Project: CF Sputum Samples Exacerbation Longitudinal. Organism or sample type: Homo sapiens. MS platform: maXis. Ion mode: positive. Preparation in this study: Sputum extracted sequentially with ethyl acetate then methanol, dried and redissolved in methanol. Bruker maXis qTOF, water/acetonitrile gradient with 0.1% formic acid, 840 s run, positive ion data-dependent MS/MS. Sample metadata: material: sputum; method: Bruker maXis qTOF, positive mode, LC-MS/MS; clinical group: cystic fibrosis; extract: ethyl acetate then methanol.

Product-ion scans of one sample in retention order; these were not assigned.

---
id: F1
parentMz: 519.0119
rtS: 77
Mz: [389.828, 389.997, 395.484, 421.835, 428.108, 428.841, 442.482, 444.822, 451.494, 457.022, 465.313, 475.834, 480.486, 489.484, 498.500, 499.112, 507.504, 508.026]
int: [442, 503, 496, 534, 465, 701, 473, 480, 488, 511, 488, 473, 526, 496, 572, 519, 999, 442]

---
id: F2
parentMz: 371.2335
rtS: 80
Mz: [129.102, 130.053, 130.089, 174.135, 197.133, 230.980, 250.948, 254.993, 257.095, 261.875, 262.929, 266.163, 285.900, 293.952, 318.862, 325.882, 354.885, 355.888]
int: [459, 305, 495, 284, 999, 276, 268, 288, 276, 268, 280, 264, 317, 276, 317, 313, 495, 284]

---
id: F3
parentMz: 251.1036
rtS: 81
Mz: [97.998, 111.015, 128.005, 140.959, 155.973, 156.092, 174.989, 182.933, 191.945, 193.945, 194.910, 198.922, 202.945, 210.942, 214.909, 216.941, 234.954, 235.946]
int: [468, 585, 437, 546, 515, 554, 523, 468, 999, 476, 921, 687, 546, 515, 445, 944, 913, 523]

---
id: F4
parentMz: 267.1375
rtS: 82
Mz: [103.057, 112.074, 120.081, 131.052, 131.072, 134.946, 141.071, 142.020, 152.952, 160.121, 166.089, 186.901, 202.941, 204.987, 212.922, 215.943, 218.948, 230.933]
int: [324, 297, 999, 301, 347, 315, 287, 315, 465, 329, 693, 319, 287, 310, 278, 278, 333, 287]

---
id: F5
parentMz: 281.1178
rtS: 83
Mz: [118.926, 120.082, 135.960, 136.076, 136.939, 160.999, 170.059, 174.953, 183.912, 192.051, 195.915, 205.960, 213.130, 213.933, 242.955, 244.057, 251.909, 277.920]
int: [181, 999, 174, 155, 197, 158, 179, 160, 302, 160, 181, 184, 152, 245, 174, 152, 181, 171]

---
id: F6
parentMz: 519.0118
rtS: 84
Mz: [287.109, 353.834, 363.342, 372.864, 380.128, 401.968, 418.767, 424.459, 440.843, 442.487, 451.457, 451.503, 460.505, 472.251, 480.477, 480.997, 489.495, 498.500]
int: [550, 491, 643, 559, 711, 491, 508, 500, 618, 542, 517, 652, 508, 643, 576, 500, 931, 999]

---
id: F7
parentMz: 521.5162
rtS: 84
Mz: [278.163, 382.857, 391.070, 404.482, 407.834, 418.926, 424.489, 428.812, 433.478, 442.492, 442.960, 450.842, 454.316, 456.503, 456.992, 480.499, 498.496, 499.002]
int: [626, 602, 587, 579, 896, 602, 658, 547, 571, 706, 571, 674, 555, 579, 547, 864, 999, 595]

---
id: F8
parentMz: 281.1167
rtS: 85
Mz: [111.027, 116.064, 119.049, 120.082, 133.981, 136.075, 136.937, 149.025, 151.127, 174.897, 178.937, 182.064, 188.074, 224.894, 242.927, 260.916, 263.905, 269.926]
int: [210, 198, 288, 999, 210, 288, 258, 336, 198, 216, 240, 270, 222, 207, 192, 252, 201, 207]

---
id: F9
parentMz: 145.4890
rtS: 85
Mz: [91.055, 97.959, 104.012, 106.006, 112.963, 115.970, 116.933, 117.056, 119.986, 124.017, 124.978, 128.023, 130.044, 133.980, 134.939, 134.974, 135.045, 142.985]
int: [253, 621, 309, 359, 290, 589, 244, 285, 272, 258, 336, 253, 258, 999, 281, 281, 295, 295]

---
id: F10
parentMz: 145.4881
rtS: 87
Mz: [88.956, 91.060, 97.962, 97.992, 104.009, 104.025, 106.964, 115.054, 115.971, 118.066, 121.962, 124.977, 125.977, 131.964, 133.981, 142.987, 143.073, 143.981]
int: [565, 285, 388, 275, 345, 266, 299, 322, 308, 471, 275, 602, 355, 303, 999, 331, 369, 318]

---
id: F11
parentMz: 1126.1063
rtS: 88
Mz: [143.073, 188.071, 189.080, 205.098, 206.099, 207.105, 216.854, 218.001, 421.700, 622.021, 861.145, 899.667, 903.348, 914.803, 922.021, 977.181, 990.646, 1016.539]
int: [100, 408, 167, 999, 119, 93, 77, 96, 72, 76, 112, 120, 74, 70, 127, 100, 103, 89]

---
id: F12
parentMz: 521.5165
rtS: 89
Mz: [136.074, 188.066, 216.971, 248.091, 249.155, 354.733, 359.166, 370.907, 386.456, 392.188, 414.271, 421.905, 423.865, 442.490, 456.829, 500.496, 502.769, 507.512]
int: [963, 581, 636, 908, 908, 581, 754, 608, 581, 581, 581, 590, 581, 999, 772, 681, 599, 718]

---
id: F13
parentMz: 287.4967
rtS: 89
Mz: [103.082, 112.087, 138.059, 175.008, 193.953, 196.939, 229.901, 230.916, 232.911, 234.940, 239.930, 253.997, 257.938, 261.066, 262.932, 269.930, 270.916, 278.950]
int: [555, 491, 539, 491, 500, 507, 539, 547, 516, 650, 595, 491, 500, 500, 999, 856, 658, 555]

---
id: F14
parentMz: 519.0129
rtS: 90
Mz: [256.136, 374.854, 377.189, 397.476, 398.397, 413.809, 414.506, 424.472, 424.501, 430.809, 440.513, 442.500, 451.502, 453.214, 457.814, 462.150, 463.829, 498.499]
int: [400, 368, 375, 468, 381, 412, 425, 999, 387, 468, 456, 443, 724, 562, 368, 362, 393, 468]

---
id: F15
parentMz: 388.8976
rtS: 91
Mz: [133.967, 148.048, 149.025, 172.074, 233.966, 241.944, 282.883, 289.149, 294.902, 295.365, 305.364, 310.088, 312.914, 326.875, 336.883, 357.858, 370.887, 372.883]
int: [608, 575, 782, 633, 591, 599, 608, 641, 791, 575, 591, 616, 807, 566, 591, 583, 999, 691]

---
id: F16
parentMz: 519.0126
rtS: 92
Mz: [118.976, 298.902, 359.864, 372.903, 389.454, 389.815, 403.470, 409.501, 424.477, 429.353, 442.500, 448.881, 451.517, 451.986, 458.414, 481.451, 489.497, 498.484]
int: [468, 554, 593, 578, 578, 492, 484, 484, 819, 468, 999, 562, 476, 601, 500, 484, 554, 695]

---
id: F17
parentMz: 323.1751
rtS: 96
Mz: [113.071, 120.082, 134.943, 166.087, 167.090, 211.142, 225.158, 243.115, 246.098, 259.934, 261.975, 289.068, 289.119, 290.904, 294.914, 296.920, 301.060, 309.895]
int: [633, 999, 740, 992, 747, 467, 460, 554, 474, 460, 539, 510, 474, 532, 747, 546, 460, 474]

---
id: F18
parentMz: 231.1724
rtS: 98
Mz: [98.982, 101.948, 115.974, 118.006, 124.976, 132.914, 155.925, 158.927, 158.970, 164.967, 168.929, 173.948, 178.929, 178.947, 200.950, 201.924, 209.955, 212.919]
int: [639, 567, 531, 666, 495, 486, 558, 504, 513, 486, 999, 585, 486, 738, 891, 522, 522, 882]

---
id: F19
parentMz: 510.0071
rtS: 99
Mz: [213.206, 308.897, 334.096, 370.887, 372.891, 388.891, 402.172, 412.098, 428.841, 430.182, 431.495, 437.819, 447.238, 454.783, 468.314, 475.821, 493.132, 508.242]
int: [366, 387, 471, 781, 373, 999, 640, 464, 373, 380, 401, 506, 542, 408, 394, 429, 394, 725]

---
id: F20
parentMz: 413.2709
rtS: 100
Mz: [132.986, 143.996, 221.047, 251.882, 260.936, 272.889, 288.892, 297.995, 298.899, 315.370, 316.857, 319.377, 327.984, 341.367, 345.346, 352.878, 365.279, 370.889]
int: [392, 417, 466, 398, 405, 398, 411, 423, 435, 447, 558, 466, 405, 417, 405, 417, 392, 999]

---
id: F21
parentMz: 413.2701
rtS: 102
Mz: [272.986, 274.903, 280.884, 288.900, 292.904, 298.902, 302.914, 303.843, 304.124, 309.842, 319.871, 328.384, 331.399, 332.872, 334.871, 352.872, 368.894, 370.887]
int: [591, 950, 443, 450, 999, 436, 457, 443, 506, 535, 549, 471, 563, 514, 802, 851, 577, 528]

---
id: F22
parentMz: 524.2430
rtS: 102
Mz: [133.057, 136.077, 137.080, 213.059, 228.955, 231.059, 248.086, 249.164, 252.114, 279.103, 339.982, 378.403, 385.760, 393.822, 424.476, 451.482, 470.821, 473.159]
int: [199, 999, 199, 383, 224, 479, 314, 280, 227, 330, 215, 199, 199, 274, 190, 215, 240, 202]

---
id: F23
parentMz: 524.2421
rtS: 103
Mz: [136.075, 213.049, 230.084, 231.060, 238.902, 248.095, 249.167, 279.098, 308.334, 313.877, 327.948, 331.848, 376.269, 397.865, 404.842, 407.787, 454.982, 498.316]
int: [999, 285, 459, 540, 280, 314, 671, 343, 381, 314, 328, 309, 294, 343, 294, 323, 328, 328]

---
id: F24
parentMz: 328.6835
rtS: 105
Mz: [110.072, 117.097, 171.052, 211.982, 224.909, 240.140, 242.908, 243.911, 245.097, 245.901, 248.122, 263.903, 267.053, 268.901, 269.005, 270.928, 308.908, 320.876]
int: [964, 601, 583, 619, 601, 628, 575, 725, 610, 937, 999, 804, 619, 725, 583, 583, 637, 742]

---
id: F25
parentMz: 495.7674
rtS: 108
Mz: [127.086, 155.093, 155.179, 308.974, 313.162, 319.925, 329.915, 351.875, 365.393, 372.868, 390.366, 397.809, 402.858, 415.836, 419.213, 443.308, 451.829, 467.746]
int: [999, 377, 437, 483, 384, 377, 370, 370, 457, 410, 397, 430, 390, 423, 443, 423, 457, 423]

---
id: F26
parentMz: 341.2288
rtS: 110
Mz: [110.074, 168.075, 246.090, 250.135, 253.168, 254.082, 260.919, 268.037, 269.933, 270.967, 274.900, 290.901, 294.866, 299.903, 313.204, 319.071, 329.901, 332.890]
int: [695, 512, 599, 559, 512, 576, 503, 496, 631, 512, 496, 999, 512, 567, 591, 503, 647, 512]

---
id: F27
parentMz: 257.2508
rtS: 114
Mz: [106.959, 164.929, 166.949, 168.909, 174.937, 177.908, 182.945, 186.077, 191.941, 194.906, 198.920, 200.930, 216.932, 234.944, 236.951, 238.952, 252.955, 254.958]
int: [364, 538, 407, 380, 386, 407, 364, 364, 391, 434, 478, 999, 635, 576, 727, 456, 494, 684]

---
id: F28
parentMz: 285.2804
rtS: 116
Mz: [125.076, 152.952, 158.105, 168.925, 189.933, 210.879, 216.925, 222.942, 226.894, 226.936, 232.938, 243.958, 258.911, 260.923, 263.918, 264.934, 268.917, 269.920]
int: [419, 518, 358, 339, 389, 389, 579, 389, 432, 345, 345, 345, 438, 333, 345, 358, 364, 999]

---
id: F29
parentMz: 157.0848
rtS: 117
Mz: [89.954, 97.958, 98.959, 115.973, 116.934, 116.967, 118.944, 124.975, 124.996, 127.944, 133.980, 134.944, 134.978, 136.948, 138.956, 142.986, 143.986, 152.959]
int: [396, 999, 327, 727, 599, 290, 304, 879, 322, 359, 833, 396, 309, 304, 797, 755, 336, 304]

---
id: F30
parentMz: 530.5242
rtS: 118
Mz: [137.100, 266.962, 363.907, 388.901, 397.849, 398.322, 416.843, 418.820, 423.849, 432.824, 433.275, 442.474, 474.099, 478.795, 494.428, 512.792, 518.214, 519.511]
int: [528, 503, 479, 446, 471, 487, 471, 487, 446, 487, 487, 999, 512, 487, 520, 487, 685, 586]

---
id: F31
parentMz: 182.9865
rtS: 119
Mz: [88.955, 97.961, 106.966, 115.970, 120.955, 124.049, 124.974, 126.968, 133.982, 134.945, 134.980, 136.945, 140.962, 142.985, 145.953, 152.956, 172.966, 174.974]
int: [404, 478, 276, 812, 397, 435, 268, 249, 999, 431, 327, 350, 350, 276, 268, 385, 276, 482]

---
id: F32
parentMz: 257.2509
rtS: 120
Mz: [97.959, 110.029, 191.946, 194.909, 196.933, 198.917, 200.893, 200.928, 201.927, 205.963, 218.938, 230.936, 231.931, 234.944, 236.950, 238.954, 239.936, 254.960]
int: [300, 273, 273, 345, 322, 739, 287, 999, 322, 296, 519, 403, 296, 511, 775, 278, 309, 744]

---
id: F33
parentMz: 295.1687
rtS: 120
Mz: [130.999, 135.946, 147.115, 152.955, 173.075, 191.885, 212.924, 214.924, 224.895, 232.929, 235.906, 235.943, 250.942, 260.913, 265.939, 269.926, 277.957, 278.906]
int: [583, 518, 546, 647, 833, 555, 694, 537, 555, 814, 527, 555, 999, 601, 527, 620, 583, 574]

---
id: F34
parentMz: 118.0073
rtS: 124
Mz: [116.934, 118.077]
int: [999, 227]

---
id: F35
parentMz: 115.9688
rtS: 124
Mz: [97.990, 108.463]
int: [599, 999]

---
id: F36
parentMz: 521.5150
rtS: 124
Mz: [288.940, 289.197, 364.872, 370.888, 424.485, 424.972, 427.359, 433.481, 442.492, 442.985, 451.985, 479.488, 482.486, 486.811, 498.996, 501.311, 507.510, 508.000]
int: [657, 611, 592, 721, 620, 638, 574, 731, 712, 564, 564, 759, 583, 583, 601, 823, 721, 999]

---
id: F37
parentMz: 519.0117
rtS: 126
Mz: [187.071, 256.097, 329.904, 354.130, 363.122, 384.166, 407.826, 415.824, 420.475, 425.001, 436.454, 445.977, 448.831, 451.497, 476.303, 480.492, 507.508, 517.146]
int: [566, 513, 586, 426, 420, 573, 513, 393, 453, 446, 573, 453, 426, 999, 433, 433, 460, 400]

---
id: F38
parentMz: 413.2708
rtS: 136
Mz: [110.075, 230.932, 256.888, 271.852, 306.112, 310.922, 316.849, 324.913, 325.362, 329.391, 330.382, 334.867, 352.878, 354.874, 359.890, 360.236, 368.883, 370.884]
int: [458, 400, 400, 359, 359, 488, 546, 464, 476, 353, 388, 523, 999, 417, 370, 353, 735, 640]

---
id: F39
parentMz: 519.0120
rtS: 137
Mz: [240.100, 381.833, 382.841, 402.883, 404.482, 415.836, 425.181, 427.367, 442.497, 452.849, 463.495, 471.334, 473.146, 478.508, 480.494, 498.506, 499.007, 507.494]
int: [453, 503, 560, 431, 453, 510, 532, 439, 999, 625, 431, 546, 417, 460, 439, 575, 467, 719]

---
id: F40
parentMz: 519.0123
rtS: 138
Mz: [353.175, 360.850, 389.815, 402.934, 410.835, 416.376, 424.475, 427.310, 442.491, 443.496, 443.865, 451.496, 459.331, 470.799, 493.256, 496.293, 498.999, 507.512]
int: [370, 311, 317, 317, 370, 341, 370, 382, 458, 323, 370, 999, 394, 370, 353, 323, 376, 699]

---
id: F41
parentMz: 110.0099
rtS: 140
Mz: [95.952, 100.952]
int: [928, 999]

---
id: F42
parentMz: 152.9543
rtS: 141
Mz: [102.951, 106.965, 116.931, 134.944, 135.102, 135.177, 135.937, 136.109, 152.954]
int: [491, 459, 999, 758, 669, 137, 427, 435, 975]

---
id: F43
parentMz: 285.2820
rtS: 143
Mz: [173.935, 194.908, 196.035, 196.931, 198.916, 198.941, 201.936, 202.012, 203.914, 218.898, 221.909, 233.905, 234.956, 239.934, 240.967, 250.013, 252.916, 255.922]
int: [999, 570, 535, 543, 552, 639, 543, 639, 605, 648, 639, 543, 517, 543, 657, 552, 570, 543]

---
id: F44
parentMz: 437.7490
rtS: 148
Mz: [127.090, 155.083, 244.110, 296.948, 312.682, 313.084, 326.152, 342.862, 346.857, 350.122, 354.025, 361.720, 370.880, 378.802, 378.860, 380.000, 380.243, 400.848]
int: [893, 999, 351, 336, 336, 365, 307, 389, 327, 327, 317, 355, 331, 341, 327, 365, 336, 380]

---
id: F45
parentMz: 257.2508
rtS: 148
Mz: [124.072, 125.937, 129.108, 142.064, 142.990, 178.934, 182.929, 194.911, 198.080, 198.922, 200.926, 200.955, 201.927, 216.932, 217.943, 218.936, 231.946, 236.952]
int: [342, 406, 331, 657, 326, 331, 358, 566, 385, 550, 518, 342, 545, 705, 326, 978, 523, 999]

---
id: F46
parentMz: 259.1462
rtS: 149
Mz: [130.067, 133.978, 142.987, 143.953, 159.093, 163.962, 170.062, 172.973, 176.086, 183.144, 194.913, 197.900, 198.919, 200.934, 202.932, 218.939, 236.948, 240.936]
int: [429, 464, 277, 343, 437, 285, 347, 312, 293, 285, 320, 379, 347, 379, 304, 328, 999, 281]

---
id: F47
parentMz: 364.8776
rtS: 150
Mz: [129.104, 141.104, 147.115, 171.114, 182.135, 186.127, 199.112, 208.139, 225.137, 226.156, 227.104, 227.162, 244.171, 245.179, 297.172, 305.865, 323.866, 338.989]
int: [424, 187, 178, 198, 144, 155, 437, 152, 157, 192, 163, 174, 999, 168, 183, 176, 170, 172]

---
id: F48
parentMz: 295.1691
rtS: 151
Mz: [97.051, 134.939, 136.077, 140.915, 147.057, 186.923, 194.083, 206.895, 209.915, 224.902, 226.022, 226.142, 231.894, 241.935, 260.915, 269.928, 270.928, 278.908]
int: [515, 507, 804, 812, 515, 999, 500, 562, 570, 523, 500, 531, 554, 500, 531, 507, 515, 835]

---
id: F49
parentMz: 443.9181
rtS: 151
Mz: [129.105, 203.103, 203.156, 229.154, 230.108, 288.162, 298.108, 305.103, 316.115, 319.900, 321.389, 353.995, 359.090, 359.849, 362.819, 366.326, 389.215, 390.354]
int: [999, 567, 479, 506, 628, 506, 641, 506, 668, 493, 459, 493, 459, 554, 466, 479, 554, 533]

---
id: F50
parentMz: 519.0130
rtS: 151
Mz: [228.167, 244.172, 292.145, 381.033, 386.898, 407.345, 423.484, 432.869, 434.880, 451.499, 468.104, 471.676, 480.480, 489.488, 498.500, 507.501, 509.238, 517.277]
int: [294, 290, 281, 320, 380, 298, 320, 528, 307, 666, 294, 285, 290, 324, 506, 999, 290, 346]

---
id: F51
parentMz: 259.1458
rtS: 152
Mz: [124.977, 129.102, 130.065, 132.081, 133.979, 143.997, 147.114, 157.098, 159.094, 169.077, 170.062, 183.079, 200.928, 216.939, 218.938, 229.104, 244.169, 254.953]
int: [405, 317, 478, 663, 908, 245, 550, 543, 798, 399, 999, 320, 415, 352, 383, 305, 500, 258]

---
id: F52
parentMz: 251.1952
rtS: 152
Mz: [128.991, 129.105, 140.111, 155.923, 159.975, 167.088, 178.910, 180.956, 191.949, 192.948, 194.000, 200.951, 203.934, 208.933, 212.921, 216.938, 232.926, 234.951]
int: [256, 999, 314, 276, 268, 260, 283, 310, 264, 253, 268, 287, 295, 276, 253, 352, 536, 850]

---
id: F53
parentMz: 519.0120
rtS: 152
Mz: [129.104, 147.076, 244.168, 245.167, 246.157, 331.198, 334.191, 369.062, 397.139, 425.723, 442.503, 451.495, 462.553, 474.814, 480.493, 498.504, 507.513, 517.283]
int: [519, 506, 873, 446, 440, 599, 453, 526, 433, 473, 446, 666, 466, 686, 673, 799, 879, 999]

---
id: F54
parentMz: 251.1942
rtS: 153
Mz: [99.984, 113.075, 129.102, 131.116, 142.928, 147.113, 150.048, 155.928, 195.105, 197.163, 198.933, 200.948, 201.949, 205.940, 216.934, 216.942, 234.946, 242.062]
int: [223, 349, 999, 217, 196, 292, 211, 202, 211, 292, 226, 235, 214, 307, 250, 199, 259, 202]

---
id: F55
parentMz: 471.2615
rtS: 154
Mz: [115.088, 121.085, 130.098, 155.080, 156.102, 169.142, 186.089, 187.097, 211.127, 215.143, 216.152, 228.106, 229.133, 251.008, 276.923, 341.132, 375.359, 436.818]
int: [128, 109, 125, 162, 113, 118, 229, 181, 109, 999, 130, 113, 113, 111, 116, 114, 126, 128]

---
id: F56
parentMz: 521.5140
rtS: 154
Mz: [187.113, 335.137, 357.866, 374.658, 395.487, 401.007, 404.482, 409.408, 412.119, 420.847, 436.508, 442.498, 451.500, 480.486, 498.493, 498.996, 507.506, 509.997]
int: [325, 349, 392, 325, 469, 378, 330, 335, 349, 320, 325, 999, 435, 664, 813, 574, 626, 339]

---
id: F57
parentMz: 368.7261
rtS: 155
Mz: [113.054, 129.103, 196.110, 226.157, 227.106, 235.170, 241.023, 244.169, 282.073, 290.892, 300.901, 309.209, 324.171, 326.195, 336.220, 346.016, 355.187, 359.251]
int: [236, 999, 236, 520, 263, 300, 226, 378, 233, 371, 263, 233, 263, 277, 250, 236, 267, 233]

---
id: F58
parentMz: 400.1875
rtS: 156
Mz: [102.057, 115.088, 129.104, 132.105, 136.061, 202.083, 215.144, 225.098, 229.163, 249.098, 253.095, 315.131, 331.225, 338.122, 371.130, 380.145, 382.135, 398.196]
int: [376, 408, 999, 479, 479, 403, 372, 519, 408, 381, 824, 493, 381, 784, 529, 546, 596, 430]

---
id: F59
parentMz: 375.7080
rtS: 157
Mz: [115.092, 127.088, 129.102, 173.094, 173.125, 213.128, 233.133, 237.133, 270.889, 276.896, 281.079, 294.909, 312.889, 312.919, 328.731, 338.870, 369.747, 375.713]
int: [553, 745, 960, 699, 815, 930, 922, 569, 561, 807, 530, 999, 976, 661, 538, 645, 577, 991]

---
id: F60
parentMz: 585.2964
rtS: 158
Mz: [113.075, 127.086, 129.103, 155.082, 169.134, 197.133, 239.151, 252.134, 275.147, 305.048, 310.165, 323.215, 351.200, 352.194, 354.875, 418.169, 431.223, 525.776]
int: [243, 308, 272, 999, 302, 279, 230, 769, 260, 227, 224, 376, 279, 376, 227, 227, 311, 243]

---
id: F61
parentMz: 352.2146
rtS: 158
Mz: [115.087, 120.079, 129.103, 136.065, 147.113, 152.057, 193.099, 198.126, 212.920, 240.137, 258.159, 263.071, 269.806, 299.901, 308.663, 312.914, 331.903, 344.138]
int: [461, 929, 807, 500, 800, 999, 711, 474, 615, 621, 781, 455, 563, 461, 474, 455, 474, 474]

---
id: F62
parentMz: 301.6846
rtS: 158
Mz: [110.073, 112.053, 141.103, 198.119, 213.930, 214.919, 218.745, 225.170, 230.931, 238.109, 241.082, 244.938, 247.114, 263.912, 268.063, 271.764, 275.154, 280.939]
int: [999, 447, 734, 510, 454, 475, 524, 468, 454, 454, 482, 461, 454, 726, 475, 454, 461, 454]

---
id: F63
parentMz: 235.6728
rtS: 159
Mz: [129.102, 130.090, 131.005, 144.048, 147.113, 152.058, 161.967, 163.061, 170.943, 178.923, 182.934, 184.085, 186.947, 191.948, 198.918, 199.186, 204.065, 218.940]
int: [604, 570, 346, 270, 600, 273, 311, 285, 262, 262, 251, 270, 281, 281, 391, 376, 289, 999]

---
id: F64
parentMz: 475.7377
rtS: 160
Mz: [129.102, 144.065, 156.076, 215.143, 231.102, 233.154, 235.118, 243.134, 245.085, 253.133, 401.207, 454.240, 455.237, 465.704, 467.230, 472.240, 473.256, 475.738]
int: [279, 393, 340, 271, 314, 292, 294, 238, 238, 999, 403, 241, 309, 314, 243, 254, 251, 423]

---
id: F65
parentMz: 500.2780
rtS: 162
Mz: [129.104, 136.062, 195.117, 197.130, 222.126, 240.136, 241.143, 243.139, 268.132, 286.148, 323.178, 341.191, 351.169, 369.181, 370.182, 371.183, 387.192, 500.276]
int: [999, 156, 159, 412, 413, 783, 198, 357, 180, 232, 329, 298, 432, 757, 251, 177, 269, 214]

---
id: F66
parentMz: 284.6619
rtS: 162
Mz: [98.063, 120.083, 124.088, 129.104, 180.080, 192.076, 198.055, 209.107, 224.100, 226.925, 235.123, 237.104, 251.914, 260.916, 263.117, 264.121, 281.127, 282.130]
int: [310, 454, 413, 747, 553, 334, 326, 533, 347, 462, 516, 500, 343, 751, 999, 442, 640, 396]

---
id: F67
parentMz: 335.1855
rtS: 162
Mz: [102.056, 113.073, 120.065, 121.071, 129.105, 136.062, 180.078, 235.124, 253.131, 263.117, 264.103, 281.128, 282.131, 292.143, 304.179, 312.917, 320.138, 321.140]
int: [235, 181, 646, 196, 214, 192, 286, 380, 201, 480, 266, 999, 260, 270, 188, 185, 506, 186]

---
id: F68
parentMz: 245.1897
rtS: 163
Mz: [102.090, 109.050, 110.069, 129.107, 130.105, 132.106, 135.988, 137.102, 173.044, 187.958, 192.959, 194.911, 195.122, 199.955, 207.090, 214.038, 232.843, 239.934]
int: [512, 561, 859, 999, 495, 495, 520, 561, 570, 487, 487, 892, 495, 503, 528, 520, 537, 487]

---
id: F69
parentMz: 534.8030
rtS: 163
Mz: [127.088, 136.066, 155.084, 244.136, 252.137, 253.143, 349.190, 360.710, 361.210, 409.243, 442.010, 457.766, 458.258, 458.763, 486.872, 526.308, 531.652, 534.805]
int: [539, 272, 999, 243, 708, 219, 440, 272, 206, 368, 195, 817, 467, 302, 173, 232, 180, 204]

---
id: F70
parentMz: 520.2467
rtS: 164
Mz: [120.082, 129.104, 130.088, 147.114, 155.085, 167.119, 181.064, 187.074, 197.130, 231.099, 243.137, 245.137, 276.175, 294.184, 295.188, 409.217, 451.499, 520.244]
int: [738, 602, 270, 646, 197, 171, 187, 173, 201, 248, 313, 208, 175, 999, 220, 182, 180, 734]

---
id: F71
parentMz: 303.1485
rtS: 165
Mz: [112.087, 115.086, 116.072, 120.079, 129.105, 136.079, 143.119, 192.057, 196.194, 200.073, 209.089, 216.107, 227.895, 228.103, 236.050, 244.913, 263.908, 264.785]
int: [655, 660, 500, 999, 896, 494, 459, 413, 402, 396, 402, 505, 729, 402, 436, 775, 522, 419]

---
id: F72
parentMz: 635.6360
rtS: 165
Mz: [127.084, 155.084, 226.139, 325.208, 354.178, 400.135, 421.713, 441.127, 486.802, 513.829, 537.615, 561.312, 596.552, 610.776, 616.737, 617.307, 629.954, 633.331]
int: [999, 972, 567, 540, 648, 594, 576, 621, 675, 585, 774, 576, 540, 756, 594, 576, 594, 918]

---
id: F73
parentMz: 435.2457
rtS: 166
Mz: [110.072, 129.103, 132.106, 140.074, 186.094, 203.106, 204.103, 230.113, 231.101, 239.157, 244.168, 283.797, 293.774, 325.189, 358.216, 369.104, 396.219, 412.147]
int: [537, 557, 302, 327, 263, 999, 269, 255, 590, 232, 470, 235, 241, 520, 319, 277, 271, 252]

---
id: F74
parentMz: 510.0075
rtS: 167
Mz: [127.087, 155.082, 159.080, 186.121, 203.117, 231.107, 304.992, 310.133, 328.074, 332.189, 337.188, 349.185, 388.191, 392.674, 392.891, 452.456, 471.138, 498.912]
int: [666, 999, 593, 763, 601, 853, 601, 617, 601, 585, 585, 788, 869, 626, 593, 633, 698, 617]
